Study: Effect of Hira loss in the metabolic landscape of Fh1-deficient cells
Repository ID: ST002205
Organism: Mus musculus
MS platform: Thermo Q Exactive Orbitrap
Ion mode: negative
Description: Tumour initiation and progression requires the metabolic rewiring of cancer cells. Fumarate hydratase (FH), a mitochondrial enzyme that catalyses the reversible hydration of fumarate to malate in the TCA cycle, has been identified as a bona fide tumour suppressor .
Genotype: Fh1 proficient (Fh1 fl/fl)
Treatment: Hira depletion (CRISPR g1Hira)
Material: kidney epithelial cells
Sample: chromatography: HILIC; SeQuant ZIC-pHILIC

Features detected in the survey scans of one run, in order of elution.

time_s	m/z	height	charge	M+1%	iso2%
963	254.883	4.4e5	-	-	-
963	332.860	1.3e5	-	-	-
963	260.874	1.1e5	-	-	-
964	191.012	1.9e5	-	-	-
964	145.014	1.4e5	-	-	-
965	140.072	6.3e5	-	-	-
965	78.959	5.1e5	-	-	-
965	80.917	4.2e5	-	-	-
965	132.030	8.3e4	-	-	-
966	173.046	2.5e5	-	-	-
969	100.986	5.1e5	-	-	-
969	252.885	4.2e5	-	-	-
969	78.919	4.0e5	-	-	-
970	85.029	3.1e5	-	-	-
970	229.072	1.4e5	-	-	-
970	172.026	1.3e5	-	-	-
971	80.965	2.7e5	-	-	-
972	87.009	4.1e5	-	-	-
972	73.029	3.9e5	-	-	-
972	158.926	2.3e5	-	-	-
973	93.035	9.8e5	-	-	-
973	340.841	1.2e5	-	-	-
973	268.998	1.0e5	-	-	-
973	225.008	8.5e4	-	-	-
974	184.062	2.9e5	-	-	-
974	215.057	2.6e5	-	-	-
977	87.009	4.2e5	-	-	-
978	78.919	3.7e5	-	-	-
979	100.986	6.7e5	-	-	-
980	93.035	9.5e5	-	-	-
980	129.092	8.6e5	-	-	-
980	147.030	6.1e5	-	-	-
980	235.954	2.8e5	-	-	-
980	90.971	1.6e5	-	-	-
980	185.046	1.2e5	-	-	-
980	195.051	9.8e4	-	-	-
981	165.020	4.6e5	-	-	-
981	80.917	3.7e5	-	-	-
981	199.061	1.7e5	-	-	-
981	313.932	1.6e5	-	-	-
981	243.088	1.2e5	-	-	-
981	170.082	1.1e5	-	-	-
983	125.900	9.7e4	-	-	-
984	142.917	1.7e5	-	-	-
985	201.077	1.3e5	-	-	-
985	241.072	1.1e5	-	-	-
985	398.825	8.5e4	-	-	-
986	237.125	5.6e5	1	15	-
986	238.109	4.5e5	-	-	-
986	73.029	3.9e5	-	-	-
986	187.061	2.0e5	-	-	-
986	232.925	2.0e5	-	-	-
986	140.920	1.6e5	-	-	-
986	156.067	1.5e5	-	-	-
987	239.141	6.5e5	1	14	-
987	293.177	4.0e5	1	22	-
987	164.036	2.5e5	-	-	-
987	173.958	2.1e5	1	12	-
987	174.955	1.4e5	-	-	-
987	269.104	8.4e4	-	-	-
988	154.948	3.4e5	-	-	-
988	159.066	1.8e5	-	-	-
990	120.972	1.3e5	-	-	-
990	444.200	1.1e5	1	30	-
990	260.893	1.1e5	-	-	-
991	95.980	2.1e5	-	-	-
991	96.977	1.6e5	-	-	-
992	146.966	3.9e5	-	-	-
992	76.970	2.7e5	-	-	-
992	80.965	2.4e5	-	-	-
992	154.037	1.3e5	-	-	-
992	381.204	1.0e5	1	26	-
993	78.959	3.5e5	-	-	-
994	101.981	1.1e5	-	-	-
996	124.041	4.4e5	-	-	-
996	118.952	3.8e5	-	-	-
996	105.936	2.5e5	-	-	-
996	136.962	1.8e5	-	-	-
996	250.037	1.2e5	-	-	-
996	156.943	1.2e5	-	-	-
997	206.047	3.5e5	-	-	-
997	84.991	2.9e5	-	-	-
997	290.030	1.2e5	-	-	-
997	272.019	8.5e4	-	-	-
997	180.952	8.3e4	-	-	-
998	158.944	9.2e5	-	-	-
998	224.916	8.7e5	-	-	-
998	312.012	2.1e5	-	-	-
998	266.930	1.6e5	-	-	-
998	200.958	1.4e5	-	-	-
999	264.909	6.7e5	-	-	-
999	370.874	5.2e5	-	-	-
999	188.929	2.4e5	-	-	-
999	304.902	1.8e5	-	-	-
1000	129.092	8.4e5	-	-	-
1000	330.881	3.9e5	-	-	-
1000	142.983	1.1e5	-	-	-
1001	91.639	4.6e5	-	-	-
1001	436.846	4.5e5	-	-	-
1001	352.863	3.5e5	-	-	-
